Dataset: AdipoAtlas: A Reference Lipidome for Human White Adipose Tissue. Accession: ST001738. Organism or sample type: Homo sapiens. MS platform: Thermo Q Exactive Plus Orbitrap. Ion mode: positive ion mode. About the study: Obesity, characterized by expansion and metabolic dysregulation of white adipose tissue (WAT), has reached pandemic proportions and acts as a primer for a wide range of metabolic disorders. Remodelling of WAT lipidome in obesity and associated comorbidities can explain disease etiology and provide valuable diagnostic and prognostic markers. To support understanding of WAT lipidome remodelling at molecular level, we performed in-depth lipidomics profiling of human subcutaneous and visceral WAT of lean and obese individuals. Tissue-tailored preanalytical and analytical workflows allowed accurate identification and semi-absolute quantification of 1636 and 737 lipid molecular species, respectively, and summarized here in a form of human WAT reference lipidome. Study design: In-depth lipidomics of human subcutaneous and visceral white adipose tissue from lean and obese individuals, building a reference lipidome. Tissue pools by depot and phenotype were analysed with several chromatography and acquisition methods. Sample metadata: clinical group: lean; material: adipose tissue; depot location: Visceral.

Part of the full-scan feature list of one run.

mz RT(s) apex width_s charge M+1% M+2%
473.410 163 7.6e5 6 1 39 -
590.739 163 4.4e5 12 - - -
585.407 163 4.3e5 8 - - -
152.082 163 3.9e5 5 - - -
158.093 163 3.8e5 5 - - -
310.272 163 3.7e5 6 - - -
323.974 163 3.7e5 9 - - -
254.175 163 3.5e5 4 - - -
293.191 163 3.2e5 5 - - -
525.354 163 3.2e5 4 - - -
504.850 163 3.1e5 4 2 48 -
611.879 163 3.0e5 7 - - -
256.264 163 3.0e5 7 - - -
616.409 163 2.7e5 5 - - -
336.253 164 6.9e5 6 1 23 -
600.417 164 3.3e5 9 - - -
316.285 164 3.3e5 8 - - -
537.380 164 2.4e5 6 - - -
609.401 164 2.9e6 27 - - -
289.287 164 4.6e5 7 - - -
280.159 164 4.3e5 15 - - -
249.219 164 4.1e5 3 - - -
270.204 164 2.6e5 4 - - -
414.337 164 2.5e5 4 - - -
248.216 165 4.6e5 5 - - -
249.229 165 2.9e5 5 - - -
280.227 166 1.8e6 4 1 19 -
609.903 166 1.8e6 23 2 41 -
165.114 166 1.6e6 16 - - -
362.759 166 1.4e6 5 2 48 -
242.175 166 1.4e6 5 3 42 -
236.149 166 1.3e6 11 1 10 -
362.173 166 5.4e5 14 - - -
244.227 166 3.9e5 4 - - -
164.093 166 2.3e5 5 - - -
780.459 166 2.3e5 7 - - -
414.431 167 2.4e5 15 - - -
224.114 168 2.2e6 5 1 8 -
399.246 168 1.3e6 8 2 41 -
350.269 168 9.3e5 10 1 26 -
508.385 168 4.6e5 6 1 33 -
672.453 168 3.1e5 17 2 75 -
337.237 168 2.7e5 5 - - -
374.263 168 2.7e5 7 - - -
316.212 168 2.3e5 8 - - -
444.384 168 2.3e5 3 - - -
384.363 168 2.5e6 9 1 33 6
320.295 168 3.3e5 4 - - -
418.343 169 2.3e5 5 - - -
163.133 170 3.2e5 117 - - -
292.248 171 5.6e5 5 1 19 -
164.093 171 2.3e5 4 - - -
214.085 172 3.2e5 14 - - -
154.985 172 2.6e5 12 - - -
267.042 172 2.3e5 12 - - -
208.005 173 7.3e5 15 - - -
189.994 173 4.8e5 12 - - -
226.015 173 3.4e5 13 - - -
249.031 174 5.6e5 11 - - -
231.021 174 5.2e5 11 - - -
167.093 175 4.8e5 15 - - -
408.296 175 4.6e5 8 1 27 -
221.170 175 4.5e5 11 2 30 -
214.085 175 4.1e5 12 - - -
192.113 176 7.7e5 6 1 9 -
212.118 177 8.5e5 5 1 19 -
214.095 177 3.3e5 15 - - -
164.093 178 2.7e5 6 - - -
334.238 179 1.5e6 7 1 24 -
480.354 179 7.2e5 9 1 29 -
485.309 179 3.8e5 8 - - -
292.264 179 3.7e5 5 1 23 -
186.113 179 3.3e5 45 - - -
244.227 179 3.2e5 6 - - -
152.107 180 3.0e5 6 - - -
214.084 181 3.8e5 13 - - -
290.269 181 3.3e5 8 1 20 -
318.279 182 1.2e6 5 1 21 -
374.263 182 4.0e5 5 - - -
637.469 182 3.0e5 9 2 82 -
177.055 185 7.3e5 243 - - -
214.095 185 3.3e5 9 - - -
242.175 186 6.9e5 6 3 39 -
693.410 187 7.0e5 10 - - -
362.759 187 6.8e5 6 2 43 -
175.098 187 2.4e5 7 - - -
346.707 188 1.2e6 12 2 41 -
357.698 188 3.3e5 9 - - -
337.170 191 3.0e5 16 - - -
329.187 191 2.4e5 11 - - -
692.407 191 2.0e6 10 - - -
284.222 191 4.5e5 34 - - -
697.362 191 2.6e5 9 - - -
318.196 192 6.1e5 15 2 33 -
657.367 192 4.3e5 12 1 39 -
360.207 192 3.0e5 10 - - -
164.093 192 3.0e5 7 - - -
188.093 192 2.4e5 9 - - -
387.698 192 2.3e5 10 - - -
654.418 192 3.6e5 13 1 24 -
613.341 192 3.3e5 8 1 32 -
337.700 194 5.8e5 15 2 37 -
379.180 194 3.1e5 9 - - -
313.210 194 2.4e5 9 - - -
323.182 195 2.9e6 20 1 15 -
441.333 195 4.4e5 6 - - -
738.438 195 3.1e5 13 - - -
383.214 195 2.6e6 20 1 18 -
221.170 195 2.6e6 7 2 22 -
653.415 195 1.5e6 11 - - -
452.519 195 1.5e6 4 1 34 -
405.196 195 1.5e6 21 1 17 -
379.711 195 1.1e6 18 2 31 -
741.388 195 4.9e5 17 - - -
550.629 196 7.4e5 5 1 40 -
590.739 196 2.7e5 20 - - -
280.176 196 5.3e5 20 - - -
400.358 197 2.5e5 15 - - -
302.196 198 2.0e6 7 1 18 -
522.598 198 4.9e5 6 1 47 -
290.248 199 2.0e6 6 1 24 -
228.232 199 4.5e5 6 - - -
244.264 200 6.2e5 7 1 16 -
214.095 200 3.8e5 29 - - -
231.135 200 3.5e5 2 - - -
343.332 201 4.2e5 6 1 22 -
494.566 201 3.9e5 4 1 25 -
203.139 201 4.6e5 9 - - -
270.316 202 2.5e5 12 - - -
202.014 203 2.6e5 54 - - -
421.761 204 2.3e5 17 - - -
244.227 204 2.8e5 12 - - -
855.580 205 2.6e5 3 - - -
399.412 206 1.3e6 5 1 29 -
368.425 206 3.9e5 6 - - -
194.140 206 4.8e5 5 - - -
152.118 206 4.3e5 3 - - -
169.145 206 2.9e5 5 - - -
189.114 206 2.3e5 5 - - -
421.260 207 5.7e5 23 - - -
480.353 208 5.2e5 10 1 31 -
184.170 208 4.6e5 6 - - -
485.309 208 2.5e5 8 - - -
206.175 208 2.2e6 7 1 13 -
242.284 209 9.7e5 6 1 21 -
184.003 209 3.3e5 28 - - -
264.232 211 2.4e5 6 - - -
659.445 213 4.2e5 67 - - -
234.207 213 3.0e5 10 - - -
214.084 214 4.2e5 20 - - -
284.295 214 3.7e5 7 1 20 -
162.969 214 1.1e6 87 - - -
341.255 214 7.1e5 10 1 23 -
201.072 215 1.9e6 49 1 9 17
452.322 215 1.8e6 11 1 22 -
457.277 215 8.3e5 10 1 26 -
214.253 215 2.4e6 6 1 20 -
360.207 215 2.6e5 7 - - -
214.085 216 3.6e5 5 - - -
466.276 216 2.7e5 12 - - -
517.412 217 4.0e5 5 1 34 -
614.423 217 3.6e5 15 3 84 -
354.410 217 3.4e5 4 - - -
444.262 218 2.5e5 20 - - -
855.078 218 2.9e5 31 - - -
646.433 219 3.1e5 44 - - -
694.466 219 2.9e5 34 2 85 -
163.098 219 1.4e6 3 - - -
898.602 219 2.6e5 20 - - -
645.430 220 1.1e6 54 2 83 -
663.557 220 3.6e5 4 - - -
631.916 220 2.2e6 44 - - -
605.414 220 5.7e5 19 - - -
445.390 220 4.9e5 4 - - -
648.381 220 4.1e5 19 - - -
337.170 220 2.9e5 8 - - -
332.282 220 2.6e5 4 - - -
340.394 220 2.5e5 6 - - -
214.095 221 3.5e5 8 - - -
332.784 221 2.4e5 4 - - -
214.084 221 3.8e5 7 - - -
228.232 222 1.4e6 7 1 18 -
681.458 222 6.4e5 30 2 59 -
605.080 222 6.3e5 17 1 19 -
201.002 222 4.2e5 60 - - -
222.055 222 2.7e5 5 - - -
615.092 223 2.3e5 12 - - -
326.390 223 6.5e5 6 1 16 -
327.376 223 4.2e5 4 - - -
190.109 223 3.3e5 5 - - -
632.919 223 3.2e5 21 - - -
326.393 223 3.1e5 6 1 32 -
297.991 224 3.3e5 27 - - -
322.956 224 3.2e5 10 - - -
667.443 224 1.3e6 48 2 70 -
666.391 225 4.9e5 80 - - -
620.424 225 3.2e5 4 - - -
659.947 225 3.2e5 9 - - -
633.892 225 3.2e5 26 - - -
629.768 225 2.8e5 5 - - -
605.749 225 2.7e5 6 - - -
701.393 225 2.6e5 19 - - -
655.905 225 2.5e5 6 - - -
388.394 225 1.7e6 5 1 30 -
214.095 226 3.5e5 7 - - -
402.226 226 2.9e5 26 - - -
298.347 227 2.7e6 5 1 24 -
202.073 227 3.0e5 10 - - -
390.733 227 1.6e6 26 2 43 -
785.414 227 2.8e5 11 - - -
356.389 228 1.8e6 5 1 26 -
219.174 228 1.2e6 15 1 18 -
349.224 228 9.2e5 24 - - -
401.724 228 6.8e5 28 - - -
359.713 228 5.8e5 13 2 40 -
804.591 228 2.7e5 13 - - -
617.399 228 2.3e5 6 - - -
400.249 229 1.1e6 27 - - -
214.085 229 4.1e5 4 - - -
360.363 230 2.4e6 5 1 28 4
834.637 230 3.0e5 8 - - -
774.543 231 2.8e6 10 1 51 -
306.291 231 2.7e6 5 1 22 -
221.170 231 1.8e6 6 2 26 -
449.222 231 1.2e6 13 1 22 -
806.606 231 6.3e5 11 1 64 -
214.085 231 4.3e5 12 - - -
282.207 231 4.3e5 30 - - -
629.433 231 3.9e5 5 - - -
394.749 231 3.4e5 9 - - -
244.264 231 2.7e5 4 - - -
552.411 231 2.7e5 8 - - -
802.574 231 2.3e5 8 - - -
400.751 231 3.0e5 13 - - -
453.344 232 9.7e5 15 1 30 -
395.757 232 5.9e5 11 2 54 -
214.085 232 3.7e5 7 - - -
762.544 232 2.9e5 8 - - -
270.316 233 1.4e6 6 1 23 -
151.098 233 1.2e6 3 - - -
153.114 233 9.6e5 3 - - -
165.114 233 8.0e5 3 - - -
178.109 233 4.9e5 7 - - -
167.129 233 4.3e5 5 - - -
180.124 233 2.5e5 17 - - -
324.202 233 3.0e5 15 - - -
427.240 234 2.4e6 15 1 19 -
206.129 234 1.0e6 6 1 13 -
242.284 234 3.2e5 5 - - -
769.517 234 2.3e5 6 - - -
367.208 234 2.8e6 15 1 18 -
772.524 234 7.9e5 10 - - -
782.596 234 3.7e5 8 - - -
230.248 235 1.5e6 5 - - -
770.524 235 4.3e5 8 2 101 -
788.489 235 4.2e5 9 - - -
757.516 236 5.1e5 6 2 92 -
766.575 236 4.7e5 13 1 51 -
629.099 236 3.3e5 20 - - -
530.288 236 3.2e5 12 1 45 -
763.546 236 2.3e5 8 - - -
746.510 236 1.2e6 9 1 43 -
723.515 236 9.2e5 10 - - -
781.462 236 7.4e5 25 1 35 -
524.380 236 6.6e5 9 1 32 -
762.473 236 6.4e5 8 - - -
790.505 236 6.4e5 9 1 56 -
771.531 236 5.6e5 7 2 51 -
764.559 236 4.8e5 9 1 59 -
710.417 236 4.5e5 42 - - -
773.529 236 3.8e5 11 - - -
756.509 236 3.1e5 8 - - -
736.528 236 3.0e5 10 1 32 -
921.117 236 2.7e5 18 - - -
443.273 237 3.6e5 25 - - -
899.104 237 2.7e5 6 - - -
381.741 238 3.7e5 11 - - -
757.010 238 2.5e5 7 - - -
722.512 238 2.1e6 10 - - -
763.477 238 2.3e5 10 - - -
158.027 239 2.9e6 4 - - -
214.085 239 3.5e5 10 - - -
920.615 239 2.7e5 30 - - -
339.159 240 2.9e5 5 - - -
779.529 240 2.4e5 8 2 72 -
792.554 241 1.2e6 10 1 57 -
790.537 241 8.5e5 10 1 49 -
619.755 241 4.3e5 24 - - -
214.084 241 3.7e5 13 - - -
788.521 241 2.4e5 3 - - -
764.522 242 1.5e6 8 1 55 -
340.209 242 3.4e5 7 - - -
403.754 242 3.2e5 8 - - -
696.438 242 2.5e6 24 1 35 10
780.459 242 2.1e6 24 - - -
794.570 242 1.3e6 9 1 50 -
796.586 242 1.1e6 8 1 46 -
782.607 242 4.5e5 15 - - -
754.539 242 3.5e5 9 1 40 -
740.560 242 3.2e5 6 - - -
742.527 242 2.9e5 3 - - -
360.269 242 2.5e5 7 - - -
360.215 242 2.4e5 8 - - -
158.027 243 2.7e6 2 - - -
348.723 243 2.4e6 25 - - -
754.575 243 2.3e6 13 1 53 -
756.592 243 6.3e5 16 1 58 -
668.446 243 3.8e5 14 - - -
692.406 243 3.2e5 18 1 42 -
321.290 243 2.2e6 5 1 20 -
272.258 243 1.1e6 5 1 18 -
355.722 243 3.1e5 10 - - -
368.425 244 2.1e6 6 1 25 -
202.217 244 3.9e5 6 - - -
276.269 244 2.5e5 5 - - -
158.027 245 3.0e6 3 - - -
383.757 245 2.7e5 13 - - -
364.225 245 2.3e5 10 - - -
496.348 245 2.0e6 8 1 28 -
228.244 245 4.3e5 5 - - -
738.507 245 3.2e5 17 - - -
346.253 246 1.1e6 7 1 30 -
714.543 246 8.7e5 11 1 39 -
355.220 246 6.9e5 13 - - -
501.304 247 4.6e5 8 - - -
242.284 247 2.7e5 4 - - -
731.578 247 2.5e6 16 1 24 6
316.212 247 7.4e5 5 - - -
239.212 248 9.3e5 5 1 21 -
716.559 248 5.1e5 15 1 52 -
214.095 248 3.6e5 16 - - -
209.201 248 2.9e5 5 - - -
653.929 249 2.3e6 55 - - -
770.570 249 1.6e6 9 1 50 -
151.098 249 7.7e5 2 - - -
772.586 249 6.7e5 12 - - -
340.394 249 4.9e5 5 1 33 -
698.512 249 4.2e5 10 1 53 -
346.707 249 3.4e5 9 - - -
590.599 249 2.6e5 7 - - -
306.279 249 1.1e6 5 1 25 -
758.607 249 4.5e5 20 - - -
635.099 249 2.9e5 5 - - -
656.407 250 2.4e5 19 - - -
210.097 250 7.8e5 8 - - -
215.053 250 3.4e5 8 - - -
654.932 250 3.1e5 20 - - -
639.412 250 2.6e5 27 - - -
193.071 251 5.8e5 8 - - -
179.978 251 3.2e5 146 - - -
773.589 251 2.7e5 8 - - -
392.256 251 2.3e5 4 - - -
219.018 251 7.7e5 10 - - -
299.343 251 4.3e5 4 - - -
674.512 252 1.6e6 8 1 42 -
312.362 252 1.4e6 4 1 22 -
163.098 252 1.3e6 4 - - -
153.114 252 6.2e5 2 - - -
754.443 252 4.1e5 40 - - -
730.540 252 2.9e5 8 - - -
759.609 252 2.7e5 17 - - -
716.981 252 2.5e5 33 - - -
214.084 252 3.9e5 8 - - -
377.725 252 3.0e5 13 - - -
369.741 252 2.4e5 11 - - -
392.762 252 2.4e5 11 - - -
298.340 253 5.3e5 4 - - -
676.529 253 4.3e5 15 1 51 -
369.384 253 1.2e6 6 1 22 -
298.357 253 7.9e5 5 - - -
703.471 253 5.5e5 42 1 48 -
644.109 253 3.9e5 12 - - -
620.090 254 3.7e5 6 - - -
716.480 254 3.7e5 34 1 49 -
336.290 255 2.2e6 5 1 27 -
714.507 255 4.2e5 8 1 34 -
488.289 255 3.1e5 33 2 57 -
614.758 255 2.7e5 3 - - -
391.754 255 2.8e5 16 - - -
282.155 256 2.0e6 10 1 14 -
270.316 256 1.3e6 5 1 20 -
711.566 256 1.3e6 11 1 46 -
824.485 256 9.4e5 23 1 45 11
174.185 256 4.1e5 5 - - -
732.555 256 3.7e5 8 - - -
774.602 256 3.2e5 13 - - -
643.774 256 3.0e5 17 - - -
342.373 256 2.4e5 6 - - -
151.098 257 1.1e6 2 - - -
153.114 257 1.1e6 2 - - -
165.114 257 6.5e5 4 - - -
192.124 257 4.2e5 3 - - -
178.109 257 3.9e5 8 - - -
167.129 257 3.4e5 2 - - -
190.109 257 3.0e5 8 - - -
155.129 257 2.5e5 2 - - -
177.114 257 2.5e5 2 - - -
690.507 258 1.0e6 10 1 45 -
265.128 258 4.2e5 10 - - -
287.110 258 7.9e5 9 - - -
